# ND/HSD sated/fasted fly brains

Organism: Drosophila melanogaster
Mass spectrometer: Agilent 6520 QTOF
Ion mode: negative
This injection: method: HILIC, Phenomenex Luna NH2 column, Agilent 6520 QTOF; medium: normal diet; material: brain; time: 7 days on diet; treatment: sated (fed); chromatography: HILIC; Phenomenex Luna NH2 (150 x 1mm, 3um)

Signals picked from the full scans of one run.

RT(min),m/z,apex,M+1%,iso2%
5.03,382.246,8.4e2,-,-
5.05,295.264,1.7e3,-,-
5.05,247.045,8.0e2,-,-
5.05,357.245,7.6e2,-,-
5.07,248.057,1.7e3,-,-
5.07,326.034,1.0e3,-,-
5.07,371.261,8.8e2,-,-
5.08,365.262,1.3e3,-,-
5.08,653.283,1.3e3,-,-
5.08,495.189,1.1e3,-,-
5.08,322.216,9.8e2,-,-
5.10,617.284,2.5e3,-,-
5.10,625.377,1.9e3,-,-
5.12,305.247,9.1e2,-,-
5.12,434.322,8.0e2,-,-
5.12,232.924,7.6e2,-,-
5.12,386.820,7.5e2,-,-
5.13,378.237,1.8e3,-,-
5.13,177.040,9.9e2,-,-
5.13,264.032,7.7e2,-,-
5.15,382.240,9.1e2,-,-
5.15,516.166,8.7e2,-,-
5.17,639.268,1.2e3,42,-
5.18,474.211,1.6e3,-,-
5.18,174.953,7.6e2,-,-
5.20,363.247,1.5e3,37,-
5.20,521.171,1.2e3,-,-
5.20,120.037,1.1e3,-,-
5.20,883.528,1.0e3,51,-
5.20,532.146,8.8e2,-,-
5.20,228.068,7.2e2,-,-
5.22,530.163,8.6e2,-,-
5.22,421.047,7.7e2,-,-
5.23,623.363,2.7e3,-,-
5.23,510.159,1.7e3,-,-
5.23,607.263,8.2e2,-,-
5.25,864.564,2.7e3,-,-
5.25,808.499,1.4e3,-,-
5.25,423.109,1.4e3,-,-
5.25,156.945,7.5e2,-,-
5.26,984.007,7.5e2,-,-
5.28,624.366,8.6e2,-,-
5.28,258.924,8.0e2,-,-
5.28,361.234,7.4e2,-,-
5.30,459.295,1.7e3,-,-
5.30,865.568,8.5e2,-,-
5.31,375.220,2.9e3,32,-
5.31,212.087,2.6e3,-,-
5.31,352.223,1.9e3,-,-
5.31,881.514,1.9e3,-,-
5.31,435.298,1.5e3,-,-
5.31,235.181,1.2e3,-,-
5.31,323.205,1.1e3,-,-
5.31,897.485,8.2e2,-,-
5.31,848.551,7.4e2,-,-
5.33,194.939,7.3e2,-,-
5.35,353.216,1.3e3,-,-
5.35,845.537,1.1e3,-,-
5.35,174.956,7.7e2,-,-
5.36,271.231,2.2e3,-,-
5.36,285.099,1.7e3,-,-
5.36,280.386,1.1e3,-,-
5.36,365.240,9.3e2,-,-
5.40,621.348,2.4e3,32,-
5.40,239.071,1.0e3,-,-
5.40,880.503,8.2e2,-,-
5.41,286.186,8.5e2,-,-
5.41,836.303,7.3e2,50,-
5.43,845.525,1.4e3,56,-
5.45,837.542,2.6e3,45,-
5.45,177.043,9.2e2,-,-
5.46,373.205,1.3e3,38,-
5.46,357.242,8.7e2,-,-
5.48,224.055,1.4e3,-,-
5.48,847.544,1.3e3,-,-
5.48,239.074,1.1e3,-,-
5.50,879.500,1.5e3,-,-
5.50,619.330,1.3e3,39,-
5.50,439.074,1.1e3,-,-
5.50,596.336,8.7e2,-,-
5.51,239.204,8.6e2,-,-
5.51,722.188,7.9e2,-,-
5.51,433.281,7.5e2,-,-
5.53,483.131,1.7e3,-,-
5.55,224.058,1.4e3,-,-
5.56,399.069,2.1e3,-,-
5.56,350.207,1.0e3,-,-
5.56,822.288,8.8e2,-,-
5.58,877.485,7.4e2,-,-
5.60,271.228,9.0e2,-,-
5.61,636.298,2.5e3,-,-
5.61,208.071,1.1e3,-,-
5.61,821.522,7.9e2,63,-
5.65,854.491,2.7e3,-,-
5.65,294.182,2.1e3,-,-
5.65,212.081,9.0e2,-,-
5.65,518.128,8.8e2,-,-
5.65,239.074,8.4e2,-,-
5.65,269.147,8.3e2,-,-
5.65,295.176,8.3e2,-,-
